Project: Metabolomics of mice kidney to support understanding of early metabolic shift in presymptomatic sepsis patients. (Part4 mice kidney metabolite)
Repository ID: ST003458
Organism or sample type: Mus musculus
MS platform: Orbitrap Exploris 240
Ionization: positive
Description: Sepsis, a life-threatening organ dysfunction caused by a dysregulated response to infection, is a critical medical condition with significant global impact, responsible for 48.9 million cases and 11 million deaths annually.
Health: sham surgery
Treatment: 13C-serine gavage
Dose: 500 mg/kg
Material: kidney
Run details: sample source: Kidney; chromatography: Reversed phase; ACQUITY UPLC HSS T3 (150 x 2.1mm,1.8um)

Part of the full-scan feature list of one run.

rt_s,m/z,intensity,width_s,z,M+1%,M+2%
108,263.124,1.5e5,4,-,-,-
109,229.118,1.5e6,4,1,10,-
109,229.129,6.4e5,4,1,9,-
109,399.145,4.2e5,3,1,22,-
109,269.113,3.9e5,3,-,-,-
109,324.059,2.2e5,3,1,33,-
110,255.098,8.5e5,3,1,16,-
110,218.011,8.1e5,3,1,5,7
110,123.055,6.8e5,4,1,6,-
110,289.085,6.1e5,2,-,-,-
110,405.156,5.3e5,3,-,-,-
110,406.163,4.8e5,2,-,-,-
110,235.119,3.8e5,3,1,12,-
110,301.151,2.5e5,3,1,12,-
110,353.054,2.4e5,3,-,-,-
110,522.235,2.3e5,2,-,-,-
110,335.090,1.5e5,3,-,-,-
110,160.133,3.9e5,3,1,8,-
110,176.164,2.1e5,3,-,-,-
110,116.107,1.4e5,3,-,-,-
111,177.087,7.1e5,3,-,-,-
111,278.153,5.7e5,3,1,14,-
112,144.048,1.2e6,3,-,-,-
112,104.071,7.6e5,3,-,-,-
112,181.120,1.6e5,3,-,-,-
112,267.127,1.4e5,2,-,-,-
112,101.060,1.4e5,5,-,-,-
112,337.161,1.3e5,2,-,-,-
112,287.117,1.3e5,3,-,-,-
113,222.112,1.0e6,6,-,-,-
113,358.113,7.8e5,3,1,15,-
113,140.143,3.6e5,3,-,-,-
113,69.045,3.6e5,8,-,-,-
113,173.165,2.1e5,2,-,-,-
113,282.290,1.5e5,3,-,-,-
114,256.275,6.8e5,3,1,15,-
114,207.098,2.8e5,3,-,-,-
114,132.958,2.8e5,37,-,-,-
114,167.091,2.8e5,20,-,-,-
114,180.069,2.5e5,3,-,-,-
114,261.145,2.3e5,3,-,-,-
114,255.145,2.3e5,3,-,-,-
114,245.113,2.2e5,3,-,-,-
114,395.411,1.7e5,3,-,-,-
114,244.112,1.3e5,2,-,-,-
114,246.156,6.3e5,3,-,-,-
114,74.060,3.0e5,4,-,-,-
114,174.087,1.6e5,3,-,-,-
115,276.155,2.7e5,3,-,-,-
115,185.128,1.8e5,9,2,24,-
115,118.123,1.7e5,3,-,-,-
115,369.250,1.6e5,8,1,20,-
115,273.156,1.4e5,3,-,-,-
116,145.050,1.0e6,4,1,9,-
116,184.058,2.5e5,4,-,-,-
116,262.001,2.2e5,3,-,-,-
116,144.066,2.1e5,5,-,-,-
116,79.021,1.4e5,4,-,-,-
116,75.026,3.9e5,3,-,-,-
116,289.187,2.6e5,3,-,-,-
116,287.135,1.8e5,4,1,11,-
117,246.181,7.4e5,4,1,12,-
117,173.092,3.8e5,4,1,8,-
117,76.039,2.4e5,4,-,-,-
117,335.135,1.4e5,3,-,-,-
118,212.113,6.0e5,4,1,8,-
119,217.068,8.0e5,4,1,8,-
119,276.167,6.0e5,4,1,10,-
119,263.124,1.6e5,3,-,-,-
119,180.087,1.5e5,4,-,-,-
119,117.959,1.4e6,13,-,-,-
119,85.028,1.6e5,4,-,-,-
119,163.060,1.5e5,4,-,-,-
119,212.139,1.4e5,3,-,-,-
120,146.027,5.2e5,4,-,-,-
120,272.172,2.3e5,3,-,-,-
120,208.111,2.2e5,4,-,-,-
121,130.086,3.5e5,4,-,-,-
121,212.103,1.8e5,4,-,-,-
121,114.066,1.5e5,38,-,-,-
122,229.227,1.8e5,4,-,-,-
122,89.964,6.2e5,17,-,-,-
122,264.873,2.0e5,14,-,-,-
122,263.889,1.8e5,13,-,-,-
123,135.969,3.0e5,34,-,-,-
123,150.969,1.6e5,21,-,-,-
125,144.065,1.2e6,3,1,7,-
125,262.176,2.6e5,4,-,-,-
125,102.055,1.7e5,4,-,-,-
125,362.138,1.4e5,4,1,18,-
125,232.165,7.4e5,4,1,11,-
125,189.073,3.2e5,6,1,6,-
125,115.050,2.5e5,4,-,-,-
125,308.899,2.0e5,6,-,-,-
125,133.061,2.0e5,4,-,-,-
125,90.055,1.9e5,4,-,-,-
126,190.964,1.2e6,4,1,5,4
126,162.969,3.1e5,4,-,-,-
126,144.958,2.9e5,4,-,-,-
126,234.990,1.6e5,3,-,-,-
126,203.103,1.3e5,13,-,-,-
126,208.974,1.3e5,4,-,-,-
127,233.113,8.0e5,3,1,10,2
128,417.246,2.6e5,4,1,17,-
128,117.959,1.4e6,6,1,2,-
128,264.101,1.7e5,3,-,-,-
129,146.118,1.3e6,4,1,7,-
129,161.130,1.9e5,4,-,-,-
130,80.049,5.3e5,17,-,-,-
130,69.045,4.3e5,14,-,-,-
130,176.984,2.4e5,4,-,-,-
130,189.123,4.0e5,4,1,10,-
130,230.113,1.8e5,4,1,12,-
132,69.045,4.3e5,9,-,-,-
134,141.959,2.9e5,7,-,-,-
134,246.156,1.5e5,4,-,-,-
135,457.169,2.0e5,5,1,21,10
135,261.144,1.7e5,5,1,11,-
138,158.118,8.9e5,4,1,9,-
138,186.112,2.3e5,4,1,9,-
140,117.959,1.3e6,10,-,-,-
141,249.983,4.0e5,4,1,6,6
141,353.029,3.8e5,3,1,13,20
141,102.055,2.8e5,4,-,-,-
141,352.021,1.5e5,3,-,-,-
144,117.959,1.3e6,3,-,-,-
145,274.187,1.2e6,4,1,11,-
145,69.045,4.3e5,7,-,-,-
147,117.958,1.5e6,7,-,-,-
147,250.128,3.5e5,7,1,10,-
147,88.076,2.2e5,42,-,-,-
147,232.118,1.6e5,8,1,11,-
147,80.049,3.5e5,5,-,-,-
148,73.969,3.5e5,138,-,-,-
149,145.049,5.3e5,4,1,7,-
149,85.028,4.4e5,4,-,-,-
149,113.034,2.2e5,2,-,-,-
149,114.091,2.1e5,26,-,-,-
149,205.121,1.7e5,4,-,-,-
149,113.060,1.6e5,28,-,-,-
149,161.092,6.3e5,4,1,6,-
149,85.028,4.7e5,5,-,-,-
149,260.197,4.0e5,4,1,12,-
150,212.959,1.4e5,5,-,-,-
150,312.884,1.3e5,6,1,12,-
151,113.034,5.4e5,4,1,5,5
152,69.045,4.3e5,6,-,-,-
152,276.101,2.3e5,4,1,10,-
154,276.167,1.7e5,5,1,15,-
156,80.049,3.5e5,7,-,-,-
157,191.103,9.7e5,4,1,7,-
157,120.065,4.7e5,4,1,5,-
157,173.092,3.3e5,4,1,9,-
157,200.103,2.7e5,4,1,7,-
157,218.114,3.0e5,5,1,9,-
157,201.087,2.1e5,5,1,11,-
158,229.975,1.8e5,5,1,8,-
158,259.092,1.8e5,3,-,-,-
158,152.032,1.5e5,4,-,-,-
159,304.150,9.4e5,4,1,13,29
159,286.140,1.9e5,5,-,-,-
159,245.077,1.5e5,4,-,-,-
161,86.096,2.3e5,7,1,8,-
162,218.139,1.9e5,5,1,11,-
164,69.045,4.6e5,77,-,-,-
165,229.155,1.4e5,6,1,12,-
167,89.964,7.2e5,42,-,-,-
167,269.161,3.1e5,4,1,11,-
169,309.138,8.2e5,5,1,16,4
169,188.074,4.7e5,4,1,8,4
171,146.092,1.7e5,4,-,-,-
171,69.033,1.6e5,3,-,-,-
171,115.039,7.0e5,5,1,6,-
171,85.028,5.4e5,5,1,5,-
171,73.028,3.8e5,5,1,4,-
171,182.102,3.1e5,5,1,7,-
171,87.044,1.6e5,6,-,-,-
171,265.001,1.6e5,5,-,-,-
171,132.066,1.5e5,6,-,-,-
172,97.028,2.2e5,6,-,-,-
173,248.124,1.6e5,6,1,14,-
176,192.159,1.7e5,5,1,10,-
177,135.969,4.2e5,64,1,3,-
177,239.103,2.4e5,5,1,12,-
177,146.118,1.3e5,6,-,-,-
181,166.086,1.8e5,4,-,-,-
183,247.129,8.8e5,4,1,10,1
185,117.959,1.5e6,10,-,-,-
186,189.123,1.4e6,5,1,8,-
186,72.081,2.6e5,6,1,5,-
186,88.076,2.1e5,72,-,-,-
187,349.208,4.0e5,5,1,16,-
187,204.087,2.2e5,5,1,9,-
191,212.113,3.4e5,5,1,9,-
191,163.060,2.4e5,5,1,8,-
191,217.068,2.1e5,5,1,10,-
192,162.076,2.0e5,5,1,7,6
194,117.959,1.4e6,4,-,-,-
196,306.159,7.8e5,5,1,11,4
197,117.959,1.4e6,5,-,-,-
198,191.103,2.2e5,5,1,7,-
201,139.050,2.3e5,5,1,7,-
201,278.117,1.5e5,5,1,12,-
202,251.106,1.9e5,5,1,10,-
203,80.049,4.8e5,84,-,-,-
207,117.959,1.5e6,8,-,-,-
207,263.889,2.4e5,90,1,7,-
209,117.959,1.4e6,5,-,-,-
210,246.145,3.7e5,5,1,10,-
210,264.873,3.0e5,82,-,-,-
214,175.108,2.8e5,5,1,7,-
214,117.959,1.5e6,5,-,-,-
214,107.070,2.7e5,7,1,6,-
214,89.060,1.9e5,7,-,-,-
217,135.969,4.4e5,39,-,-,-
217,221.113,4.8e5,5,-,-,-
220,177.956,1.5e5,121,-,-,-
224,176.972,2.3e5,140,-,-,-
226,89.964,7.9e5,76,-,-,-
227,86.096,7.8e5,2,-,-,-
227,246.145,5.3e5,6,1,11,-
227,87.044,4.1e5,5,1,6,-
229,351.159,1.7e5,6,1,14,-
230,117.959,1.4e6,4,-,-,-
230,116.107,4.9e5,7,-,-,-
230,87.100,3.5e5,4,-,-,-
230,232.027,3.4e5,5,1,9,10
230,69.070,2.7e5,5,-,-,-
232,247.140,3.0e5,5,1,10,-
235,218.139,6.5e5,6,1,11,-
236,135.969,4.1e5,16,-,-,-
237,117.959,1.5e6,15,-,-,-
237,69.045,4.3e5,13,-,-,-
237,232.129,1.4e5,6,1,9,-
239,96.159,1.4e6,4,-,-,-
240,290.182,1.7e5,6,1,13,-
240,95.153,4.6e5,2,1,15,7
242,242.089,5.9e5,5,1,7,9
242,477.391,2.0e5,3,-,-,-
242,478.398,1.4e5,3,-,-,-
242,189.123,7.9e5,4,1,10,-
243,95.153,1.3e6,4,1,5,3
243,191.103,2.2e5,4,1,9,-
244,140.152,3.1e5,5,-,-,-
244,94.147,1.8e5,5,-,-,-
245,260.172,8.9e5,5,1,10,-
248,168.065,1.5e6,7,1,9,-
248,86.096,9.4e5,2,-,-,-
248,69.045,5.2e5,5,1,4,-
248,80.049,6.3e5,9,-,-,-
249,117.959,1.5e6,8,-,-,-
249,162.956,2.1e5,121,-,-,-
250,86.094,1.9e5,4,-,-,-
250,74.096,2.4e5,10,-,-,-
251,73.969,3.1e5,10,-,-,-
251,362.113,1.5e5,5,-,-,-
252,232.027,1.2e6,5,1,7,10
252,87.100,1.1e6,5,1,3,-
252,447.203,6.3e5,5,-,-,-
252,317.116,6.3e5,4,1,12,19
252,448.210,5.8e5,4,1,20,-
252,578.297,3.7e5,4,1,29,7
252,363.121,3.5e5,4,1,18,-
252,763.312,3.3e5,4,1,68,23
252,502.130,2.9e5,4,2,42,-
252,345.225,2.5e5,4,1,12,-
252,474.666,1.9e5,4,2,87,-
252,633.224,1.8e5,3,1,24,-
252,277.024,1.8e5,5,-,-,-
252,154.084,1.7e5,5,-,-,-
252,894.406,1.5e5,4,1,45,20
252,409.623,1.3e5,4,2,38,-
253,221.095,2.7e5,5,1,13,-
253,260.161,1.9e5,3,-,-,-
254,367.144,1.2e6,3,1,17,-
254,246.079,1.6e5,4,-,-,-
254,143.081,1.5e5,3,-,-,-
255,139.052,3.8e5,3,-,-,-
255,118.966,1.5e5,49,-,-,-
256,117.959,1.3e6,3,-,-,-
256,219.134,1.0e6,4,1,12,-
256,268.140,7.2e5,4,1,14,-
256,140.056,3.3e5,2,-,-,-
256,141.059,1.4e5,5,-,-,-
257,138.043,1.2e6,4,1,6,-
257,175.002,9.0e5,5,1,6,8
257,236.971,5.9e5,4,1,9,-
257,90.055,4.0e5,5,-,-,-
257,373.009,2.9e5,3,-,-,-
257,208.640,2.9e5,3,-,-,-
257,132.065,2.2e5,4,-,-,-
257,472.934,1.6e5,3,-,-,-
257,327.004,1.3e5,4,-,-,-
258,232.129,9.4e5,3,1,7,-
258,148.977,1.6e5,63,-,-,-
258,313.310,1.6e5,218,-,-,-
259,351.159,1.5e5,3,-,-,-
259,114.066,1.3e5,10,-,-,-
260,335.006,5.1e5,5,1,15,46
261,118.086,1.1e6,29,-,-,-
261,181.026,3.7e5,3,-,-,-
261,310.151,3.5e5,4,2,27,-
262,152.107,4.9e5,7,1,10,-
262,146.118,4.3e5,8,1,9,-
263,139.050,5.8e5,3,-,-,-
263,121.040,3.9e5,3,-,-,-
263,206.048,3.2e5,4,-,-,-
263,397.256,2.9e5,3,1,18,-
263,199.132,1.9e5,3,-,-,-
263,190.618,1.4e5,3,-,-,-
263,226.082,1.2e6,3,1,9,-
263,262.129,6.2e5,3,-,-,-
263,167.091,5.4e5,10,-,-,-
263,89.964,4.1e5,10,-,-,-
263,112.051,4.0e5,4,-,-,-
263,200.128,3.0e5,3,-,-,-
263,317.218,2.4e5,4,-,-,-
263,244.159,2.1e5,3,-,-,-
264,264.101,1.3e6,3,1,9,-
264,246.145,8.3e5,3,1,10,-
264,189.073,8.0e5,6,1,6,-
264,403.230,2.9e5,3,-,-,-
264,229.118,2.6e5,3,-,-,-
264,228.134,2.5e5,4,1,11,-
264,247.075,1.8e5,3,-,-,-
264,286.083,1.6e5,3,-,-,-
265,318.120,9.4e5,3,1,17,-
265,123.044,9.2e5,3,-,-,-
265,147.044,6.7e5,3,1,10,-
265,282.006,5.8e5,3,1,10,6
265,119.049,4.1e5,3,-,-,-
265,204.063,3.7e5,3,-,-,-
265,319.161,3.5e5,3,-,-,-
265,217.118,3.2e5,5,1,8,8
265,73.969,2.8e5,29,-,-,-
265,417.075,1.3e5,3,-,-,-
266,205.118,4.6e5,2,1,14,-
266,187.108,2.7e5,4,-,-,-
266,367.665,2.5e5,3,2,29,-
266,289.151,2.2e5,3,-,-,-
266,387.217,1.7e5,3,-,-,-
266,383.204,1.4e5,2,-,-,-
266,230.125,2.9e5,4,-,-,-
267,233.113,2.7e5,4,-,-,-
267,258.181,2.7e5,3,-,-,-
267,239.248,2.7e5,3,-,-,-
267,207.080,2.5e5,3,-,-,-
268,202.119,6.6e5,4,1,10,-
268,221.095,6.2e5,4,-,-,-
268,345.225,5.8e5,3,-,-,-
268,176.128,2.4e5,3,-,-,-
268,328.169,2.1e5,3,-,-,-
268,379.717,1.8e5,2,-,-,-
268,104.053,1.6e5,4,-,-,-
268,304.139,1.3e6,2,1,15,-
268,117.959,1.1e6,3,-,-,-
268,258.108,1.0e6,3,-,-,-
268,310.176,8.6e5,3,1,17,-
268,126.066,7.9e5,3,-,-,-
268,508.796,4.2e5,3,2,52,-
268,290.182,2.8e5,3,-,-,-
268,318.177,2.5e5,4,-,-,-
268,317.193,1.2e5,2,-,-,-
269,204.087,2.6e5,4,-,-,-
269,236.113,1.8e5,3,-,-,-
270,304.150,3.6e5,3,-,-,-
270,74.060,3.0e5,16,-,-,-
270,260.197,1.9e5,3,-,-,-
270,356.193,3.2e5,3,-,-,-
270,233.642,1.4e5,3,-,-,-
271,249.108,2.2e5,2,-,-,-
271,102.091,2.0e5,3,-,-,-
272,261.144,1.1e6,3,-,-,-
272,326.182,7.1e5,3,-,-,-
272,150.077,1.8e5,3,-,-,-
273,204.134,3.0e5,3,-,-,-
273,389.240,1.3e5,2,-,-,-
273,247.129,8.6e5,3,1,18,-
273,187.108,7.2e5,3,-,-,-
273,431.261,5.1e5,3,-,-,-
273,381.159,3.8e5,3,-,-,-
273,384.551,1.6e5,2,-,-,-
274,276.101,1.2e6,4,-,-,-
274,213.123,1.1e6,17,-,-,-
274,175.023,6.5e5,3,-,-,-
274,262.140,3.5e5,5,-,-,-
274,252.965,2.8e5,3,-,-,-
274,154.025,2.5e5,3,-,-,-
274,110.035,1.3e5,3,-,-,-
275,381.230,8.6e5,3,2,44,-
275,254.489,4.0e5,3,3,41,-
275,229.118,3.8e5,3,-,-,-
275,197.090,3.1e5,3,-,-,-
275,383.229,2.6e5,3,-,-,-
276,89.964,3.3e5,8,-,-,-
276,344.147,3.0e5,3,-,-,-
276,277.158,2.3e5,3,-,-,-
276,283.129,2.2e5,3,-,-,-
276,266.139,2.1e5,3,-,-,-
277,306.155,1.4e6,3,1,12,-
